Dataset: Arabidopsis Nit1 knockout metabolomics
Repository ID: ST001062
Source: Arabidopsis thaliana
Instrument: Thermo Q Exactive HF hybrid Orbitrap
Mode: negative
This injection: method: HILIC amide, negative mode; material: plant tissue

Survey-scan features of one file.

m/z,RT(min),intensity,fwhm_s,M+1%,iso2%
152.995,8.47,7.6e5,3,-,-
125.035,8.47,7.0e5,3,-,-
213.049,8.47,5.3e5,5,-,-
173.008,8.47,3.5e5,3,-,-
240.425,8.47,3.1e5,2,-,-
167.044,8.47,3.0e5,2,-,-
78.956,8.47,2.9e5,2,-,-
513.147,8.47,2.8e5,3,-,-
208.057,8.47,5.8e5,3,-,-
142.950,8.47,5.2e5,2,-,-
144.581,8.47,3.7e5,2,-,-
84.044,8.47,3.0e5,3,-,-
101.071,8.48,9.1e5,3,-,-
149.086,8.48,8.8e5,2,-,-
329.087,8.48,3.6e5,4,-,-
187.072,8.49,2.7e5,2,-,-
133.040,8.49,1.3e6,4,-,-
319.091,8.49,7.3e5,5,-,-
230.039,8.50,4.7e5,3,-,-
473.074,8.50,3.5e5,2,-,-
84.269,8.51,8.1e5,3,-,-
583.129,8.51,4.5e5,2,-,-
84.271,8.51,3.8e5,3,-,-
241.012,8.52,5.9e5,3,-,-
343.099,8.52,4.9e5,4,-,-
432.150,8.52,4.6e5,3,-,-
403.078,8.52,2.4e6,3,11,-
72.008,8.52,2.0e6,2,-,-
75.007,8.52,2.8e5,4,-,-
218.030,8.52,2.2e5,2,-,-
421.098,8.53,3.2e6,3,9,-
373.084,8.53,2.1e6,2,-,-
225.004,8.53,1.9e6,5,10,-
129.018,8.53,1.4e6,6,-,-
174.040,8.53,1.0e6,3,-,-
101.023,8.53,7.5e5,20,-,-
353.037,8.53,5.9e5,5,-,-
417.067,8.53,5.8e5,2,-,-
176.044,8.53,5.1e5,3,-,-
254.991,8.53,4.0e5,4,-,-
341.095,8.53,4.0e5,2,-,-
367.034,8.53,3.5e5,4,-,-
232.931,8.53,3.4e5,6,-,-
290.982,8.53,2.9e5,3,-,-
274.973,8.53,2.9e5,2,-,-
309.069,8.53,2.9e5,2,-,-
343.995,8.53,2.7e5,3,-,-
103.003,8.53,2.6e5,5,-,-
443.080,8.53,2.5e5,2,-,-
549.139,8.53,2.2e5,2,-,-
265.043,8.53,2.1e5,2,-,-
319.031,8.53,2.0e5,5,-,-
238.043,8.54,2.1e6,3,-,-
385.122,8.54,7.5e5,3,-,-
367.074,8.54,5.8e5,3,-,-
158.020,8.54,4.8e5,3,-,-
111.008,8.54,4.5e5,4,-,-
163.024,8.54,4.2e5,5,-,-
400.111,8.54,4.1e5,3,-,-
389.058,8.54,3.9e5,3,-,-
261.073,8.54,3.9e5,2,-,-
234.025,8.54,3.8e5,3,-,-
105.031,8.54,3.7e5,3,-,-
275.041,8.54,3.4e5,3,-,-
273.025,8.54,3.1e5,3,-,-
517.164,8.54,3.0e5,3,-,-
571.121,8.54,3.0e5,2,-,-
218.067,8.54,3.0e5,3,-,-
367.052,8.54,2.6e5,3,-,-
134.907,8.54,2.5e5,2,-,-
361.138,8.54,2.2e5,2,-,-
74.023,8.54,3.3e6,3,-,-
305.045,8.54,2.7e6,4,11,3
105.037,8.54,2.4e6,3,-,-
149.045,8.54,2.4e6,3,4,-
71.012,8.54,1.7e6,11,-,-
89.023,8.54,1.6e6,5,-,-
235.046,8.54,1.2e6,3,-,-
72.992,8.54,6.9e5,4,-,-
302.072,8.54,5.3e5,3,-,-
244.963,8.54,5.2e5,3,-,-
193.035,8.54,4.8e5,5,-,-
295.067,8.54,4.7e5,4,-,-
131.034,8.54,4.7e5,3,-,-
254.016,8.54,4.6e5,4,-,-
221.030,8.54,3.9e5,3,-,-
376.110,8.54,3.9e5,3,-,-
197.990,8.54,3.9e5,2,-,-
280.013,8.54,3.6e5,3,-,-
173.008,8.54,3.0e5,8,-,-
145.013,8.54,3.0e5,3,-,-
117.018,8.54,2.9e5,6,-,-
172.022,8.54,2.8e5,3,-,-
233.030,8.54,2.6e5,3,-,-
335.026,8.54,2.4e5,2,-,-
255.054,8.54,2.4e5,4,-,-
188.056,8.54,2.3e5,3,-,-
501.111,8.54,2.3e5,2,-,-
223.061,8.54,2.2e5,2,-,-
419.047,8.54,2.1e5,3,-,-
118.997,8.54,2.1e5,3,-,-
260.025,8.55,1.1e6,4,-,-
231.060,8.55,1.0e6,3,-,-
272.087,8.55,5.7e5,4,-,-
246.042,8.55,3.4e5,3,-,-
366.091,8.55,2.9e5,3,-,-
434.079,8.55,2.4e5,4,-,-
275.999,8.55,2.3e5,4,-,-
131.158,8.55,2.0e5,7,-,-
229.937,8.55,2.0e5,6,-,-
247.034,8.55,2.0e5,3,-,-
89.034,8.56,2.6e6,4,-,-
189.012,8.56,4.5e5,2,-,-
227.937,8.57,2.2e5,2,-,-
248.922,8.57,2.2e5,3,-,-
146.965,8.57,2.3e6,3,-,-
190.035,8.57,1.5e6,3,5,-
217.992,8.57,6.7e5,2,-,-
381.079,8.57,3.4e5,2,-,-
231.023,8.57,2.4e5,2,-,-
332.084,8.58,2.6e6,3,9,-
116.034,8.58,7.4e5,3,-,-
254.982,8.58,6.7e5,2,-,-
98.024,8.58,2.9e5,3,-,-
460.131,8.58,2.5e5,1,-,-
299.098,8.58,2.2e5,2,-,-
401.142,8.59,4.7e5,3,-,-
269.088,8.59,3.1e5,3,-,-
329.083,8.59,2.7e5,3,-,-
271.975,8.59,2.7e5,4,-,-
187.072,8.60,1.5e6,3,9,-
95.024,8.60,1.5e6,2,-,-
70.029,8.60,2.2e5,3,-,-
285.082,8.61,3.0e6,3,9,-
263.100,8.61,1.0e6,2,-,-
132.042,8.61,7.5e5,2,-,-
301.056,8.61,5.9e5,3,-,-
111.019,8.61,3.9e5,3,-,-
439.118,8.61,2.5e5,2,-,-
216.024,8.61,2.1e6,3,-,-
91.002,8.61,2.1e6,9,-,-
404.105,8.61,1.8e6,2,13,-
473.163,8.61,1.2e6,3,16,-
133.008,8.61,7.9e5,5,-,-
100.932,8.61,5.0e5,13,-,-
194.041,8.61,4.6e5,3,-,-
199.033,8.61,3.8e5,3,-,-
186.051,8.61,3.1e5,3,-,-
229.023,8.61,2.2e5,3,-,-
231.998,8.61,2.0e5,3,-,-
231.023,8.63,1.4e6,2,-,-
300.082,8.63,9.8e5,2,-,-
308.992,8.63,4.6e5,2,-,-
488.163,8.64,2.0e6,2,16,-
96.968,8.64,7.1e5,10,-,-
320.092,8.64,3.8e5,2,-,-
416.141,8.64,3.1e5,1,-,-
514.168,8.64,3.1e5,1,-,-
367.034,8.64,3.0e5,2,-,-
290.982,8.64,2.6e5,2,-,-
113.023,8.64,2.0e5,2,-,-
147.042,8.64,1.5e6,1,-,-
337.063,8.64,1.2e6,4,-,-
331.055,8.64,1.0e6,4,-,-
146.033,8.64,7.7e5,4,-,-
316.085,8.64,6.5e5,4,-,-
151.076,8.64,6.3e5,4,-,-
598.095,8.64,4.6e5,3,-,-
168.990,8.64,4.0e5,5,-,-
318.100,8.64,3.3e5,4,-,-
266.005,8.64,3.0e5,2,-,-
359.046,8.64,2.9e5,4,-,-
313.116,8.64,2.1e5,2,-,-
168.027,8.64,2.0e5,3,-,-
130.047,8.64,2.0e5,4,-,-
383.115,8.65,7.1e5,3,-,-
148.225,8.65,6.8e5,2,-,-
148.057,8.65,5.9e5,4,-,-
105.074,8.65,5.6e5,4,-,-
147.042,8.66,2.1e6,3,-,-
143.912,8.66,6.6e5,4,-,-
293.099,8.66,2.3e5,5,-,-
143.914,8.67,4.9e5,4,-,-
148.226,8.67,5.6e5,2,-,-
183.970,8.67,4.8e5,2,-,-
245.971,8.67,4.1e5,7,-,-
244.023,8.67,2.7e5,5,-,-
145.560,8.67,2.6e5,6,-,-
146.531,8.67,2.4e5,5,-,-
132.986,8.68,7.9e5,6,-,-
133.042,8.68,7.2e5,5,-,-
353.037,8.68,6.1e5,4,-,-
286.974,8.68,4.9e5,5,-,-
232.932,8.68,4.6e5,4,-,-
233.030,8.68,4.3e5,5,-,-
85.028,8.68,4.3e5,2,-,-
287.035,8.68,3.8e5,3,-,-
261.073,8.68,3.8e5,6,-,-
151.068,8.68,3.1e5,1,-,-
145.562,8.68,2.8e5,4,-,-
